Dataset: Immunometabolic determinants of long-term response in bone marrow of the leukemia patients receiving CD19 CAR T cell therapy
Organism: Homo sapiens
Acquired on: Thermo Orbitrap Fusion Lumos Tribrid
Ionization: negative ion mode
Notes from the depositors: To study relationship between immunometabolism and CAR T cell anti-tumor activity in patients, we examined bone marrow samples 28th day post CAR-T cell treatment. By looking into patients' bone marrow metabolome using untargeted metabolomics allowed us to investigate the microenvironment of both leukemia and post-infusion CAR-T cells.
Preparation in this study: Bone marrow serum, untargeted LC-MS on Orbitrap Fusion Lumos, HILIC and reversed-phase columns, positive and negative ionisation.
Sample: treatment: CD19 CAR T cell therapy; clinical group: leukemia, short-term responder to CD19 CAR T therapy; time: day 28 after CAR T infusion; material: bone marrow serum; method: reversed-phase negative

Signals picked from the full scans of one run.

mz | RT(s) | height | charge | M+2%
370.9776 | 732 | 2.3e5 | - | -
488.0237 | 733 | 2.7e5 | - | -
553.0318 | 733 | 2.5e5 | - | -
579.0089 | 733 | 3.6e5 | - | -
547.0586 | 733 | 3.4e5 | - | -
456.0178 | 733 | 2.8e5 | - | -
464.9806 | 733 | 2.8e5 | - | -
157.0507 | 733 | 2.7e5 | - | -
380.9799 | 733 | 2.3e5 | - | -
196.9844 | 733 | 2.3e5 | - | -
529.4263 | 734 | 3.6e5 | - | -
577.4834 | 735 | 7.7e5 | 1 | -
258.9814 | 736 | 3.6e5 | - | -
637.0336 | 736 | 3.1e5 | - | -
285.0165 | 736 | 2.5e5 | - | -
495.4057 | 736 | 5.7e5 | - | -
312.8365 | 737 | 4.6e5 | - | -
310.8386 | 737 | 6.7e5 | - | -
667.0232 | 737 | 3.0e5 | - | -
569.0050 | 737 | 2.9e5 | - | -
130.9290 | 737 | 2.3e5 | - | -
411.3848 | 738 | 1.4e6 | - | -
277.1443 | 738 | 1.2e6 | - | -
493.3899 | 738 | 3.8e5 | - | -
551.4679 | 738 | 3.6e5 | - | -
308.8406 | 738 | 3.5e5 | - | -
342.9827 | 740 | 8.7e5 | - | -
549.4527 | 740 | 7.3e5 | - | -
597.4505 | 740 | 4.5e5 | - | -
709.0327 | 740 | 3.7e5 | - | -
495.4421 | 740 | 3.6e5 | - | -
599.0157 | 740 | 3.5e5 | - | -
465.3045 | 740 | 3.4e5 | - | -
657.0190 | 740 | 3.3e5 | - | -
852.5750 | 740 | 3.1e5 | - | -
158.9875 | 740 | 2.9e5 | - | -
380.9801 | 740 | 2.7e5 | - | -
255.0261 | 740 | 2.6e5 | - | -
334.9773 | 741 | 2.7e5 | - | -
671.0353 | 742 | 3.0e5 | - | -
651.0273 | 743 | 3.3e5 | - | -
144.9918 | 743 | 1.2e6 | - | -
384.9927 | 743 | 1.2e6 | - | -
659.0363 | 743 | 3.5e5 | - | -
307.0189 | 743 | 3.1e5 | - | -
128.9285 | 743 | 2.8e5 | - | -
503.0339 | 743 | 2.4e5 | - | -
176.9979 | 745 | 1.1e6 | - | -
215.0924 | 745 | 2.8e5 | - | -
308.9789 | 745 | 2.3e5 | - | -
128.9968 | 746 | 3.7e5 | - | -
579.0089 | 746 | 3.4e5 | - | -
157.0507 | 746 | 3.0e5 | - | -
375.0263 | 746 | 2.4e5 | - | -
441.0364 | 747 | 2.9e5 | - | -
286.9761 | 748 | 7.2e5 | - | -
711.0269 | 748 | 2.9e5 | - | -
587.0361 | 748 | 3.1e5 | - | -
263.0122 | 748 | 2.9e5 | - | -
310.9773 | 749 | 5.4e5 | - | -
623.0167 | 751 | 4.4e5 | - | -
158.9875 | 751 | 3.2e5 | - | -
464.9808 | 751 | 3.1e5 | - | -
134.8946 | 751 | 2.9e5 | - | -
454.9773 | 751 | 2.8e5 | - | -
132.9907 | 751 | 2.7e5 | - | -
575.0537 | 752 | 3.5e5 | - | -
409.0298 | 752 | 3.1e5 | - | -
597.0555 | 752 | 3.6e5 | - | -
465.4314 | 753 | 4.0e5 | - | -
523.0404 | 753 | 3.4e5 | - | -
663.0101 | 753 | 3.0e5 | - | -
581.5263 | 754 | 4.6e5 | - | -
372.9742 | 754 | 3.3e5 | - | -
584.9993 | 754 | 3.2e5 | - | -
196.9844 | 754 | 2.9e5 | - | -
579.4397 | 755 | 7.8e5 | - | -
229.0095 | 755 | 4.0e5 | - | -
320.9791 | 755 | 3.8e5 | - | -
725.0307 | 755 | 3.6e5 | - | -
306.9825 | 755 | 3.5e5 | - | -
707.0493 | 755 | 3.2e5 | - | -
423.0269 | 755 | 3.0e5 | - | -
571.0413 | 756 | 3.9e5 | - | -
428.9807 | 756 | 3.2e5 | - | -
307.8791 | 756 | 1.3e6 | - | -
408.9925 | 756 | 1.3e6 | - | -
425.0052 | 756 | 9.5e5 | - | -
362.9886 | 756 | 7.3e5 | - | -
364.9854 | 756 | 7.1e5 | - | -
236.9959 | 756 | 6.0e5 | - | -
311.8739 | 756 | 4.5e5 | - | -
551.0154 | 756 | 4.2e5 | - | -
308.9788 | 756 | 3.2e5 | - | -
485.0246 | 757 | 1.3e6 | - | -
394.9954 | 757 | 8.9e5 | - | -
350.9889 | 757 | 8.8e5 | - | -
549.0380 | 757 | 6.7e5 | - | -
625.0503 | 758 | 4.3e5 | - | -
380.9977 | 759 | 1.2e6 | - | -
